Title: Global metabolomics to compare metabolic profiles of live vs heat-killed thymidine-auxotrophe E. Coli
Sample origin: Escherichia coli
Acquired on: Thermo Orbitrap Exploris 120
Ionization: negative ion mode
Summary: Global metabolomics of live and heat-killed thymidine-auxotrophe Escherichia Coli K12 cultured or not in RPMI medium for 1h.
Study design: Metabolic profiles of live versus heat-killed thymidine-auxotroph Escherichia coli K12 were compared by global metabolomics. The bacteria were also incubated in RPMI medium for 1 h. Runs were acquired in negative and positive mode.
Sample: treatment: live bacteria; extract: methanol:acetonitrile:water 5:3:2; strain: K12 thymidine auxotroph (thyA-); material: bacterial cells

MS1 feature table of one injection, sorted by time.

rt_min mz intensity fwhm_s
3.94 192.911 2.0e5 34
3.94 339.003 1.9e5 9
3.94 272.883 5.7e5 26
3.95 162.893 6.7e5 2
3.95 127.001 5.3e5 42
3.95 118.927 1.5e5 15
3.95 119.947 1.2e5 13
3.95 198.893 5.5e4 11
3.95 195.906 5.5e5 9
3.95 181.009 6.0e4 15
3.96 99.006 2.1e5 12
3.96 118.970 8.9e4 9
3.96 100.986 6.6e4 9
3.97 159.894 4.0e5 2
3.97 222.937 8.8e4 14
3.97 196.869 5.4e4 22
3.98 280.895 5.2e4 6
3.99 162.893 6.8e5 2
3.99 159.894 4.1e5 2
4.00 92.928 4.2e5 3
4.00 273.883 1.2e5 24
4.00 162.893 7.0e5 1
4.00 96.970 3.5e5 6
4.00 204.971 6.3e4 14
4.01 106.041 1.7e5 2
4.02 159.894 4.8e5 2
4.02 162.893 7.2e5 1
4.03 195.906 5.1e5 10
4.03 92.928 3.2e5 3
4.04 126.965 5.7e5 1
4.04 256.846 1.2e5 30
4.04 159.894 4.8e5 1
4.07 156.895 4.5e5 18
4.07 96.970 2.8e5 2
4.07 155.002 2.4e5 2
4.07 159.894 5.0e5 2
4.08 92.928 2.3e5 1
4.08 234.872 4.0e5 20
4.09 96.970 2.8e5 4
4.10 164.896 3.6e5 20
4.10 155.002 2.2e5 1
4.10 92.928 2.1e5 2
4.10 103.040 1.4e5 1
4.12 126.965 6.1e5 6
4.12 103.040 1.4e5 2
4.14 156.895 5.1e5 4
4.15 234.872 4.1e5 1
4.15 164.896 3.7e5 2
4.16 103.040 1.5e5 9
4.17 96.970 2.2e5 2
4.18 117.929 3.9e5 5
4.19 97.041 4.9e4 7
4.19 234.872 4.4e5 3
4.20 135.895 2.5e5 1
4.20 114.934 1.7e5 3
4.21 126.965 5.9e5 5
4.21 96.970 2.1e5 2
4.22 234.872 4.6e5 1
4.22 195.906 3.9e5 5
4.22 135.895 2.4e5 3
4.23 93.021 1.5e5 3
4.24 109.041 1.2e5 24
4.25 126.965 5.8e5 3
4.25 96.970 2.1e5 4
4.26 234.872 4.6e5 2
4.27 341.796 8.5e4 39
4.27 164.896 3.8e5 8
4.28 66.010 1.7e5 9
4.28 114.934 1.6e5 5
4.28 294.831 5.3e4 40
4.29 126.965 6.1e5 2
4.29 234.872 4.9e5 6
4.30 155.002 2.0e5 2
4.31 164.896 4.1e5 2
4.31 156.895 5.7e5 9
4.31 96.970 1.8e5 3
4.31 135.895 1.9e5 2
4.32 126.965 6.3e5 2
4.33 158.893 3.8e5 62
4.34 159.894 6.6e5 41
4.35 164.896 4.1e5 4
4.35 161.894 4.1e5 32
4.36 195.906 3.3e5 10
4.37 96.970 1.7e5 4
4.38 234.872 4.7e5 4
4.40 160.893 6.7e5 54
4.40 164.896 3.8e5 2
4.40 68.014 1.7e5 29
4.41 156.895 5.4e5 2
4.42 96.970 1.7e5 6
4.42 121.030 9.8e4 10
4.43 126.965 5.7e5 1
4.43 164.896 4.1e5 4
4.43 66.010 1.7e5 22
4.43 156.895 5.4e5 2
4.44 83.025 3.4e5 3
4.45 87.009 1.1e5 9
4.46 161.894 3.7e5 29
4.46 156.895 5.5e5 2
4.48 93.021 1.5e5 14
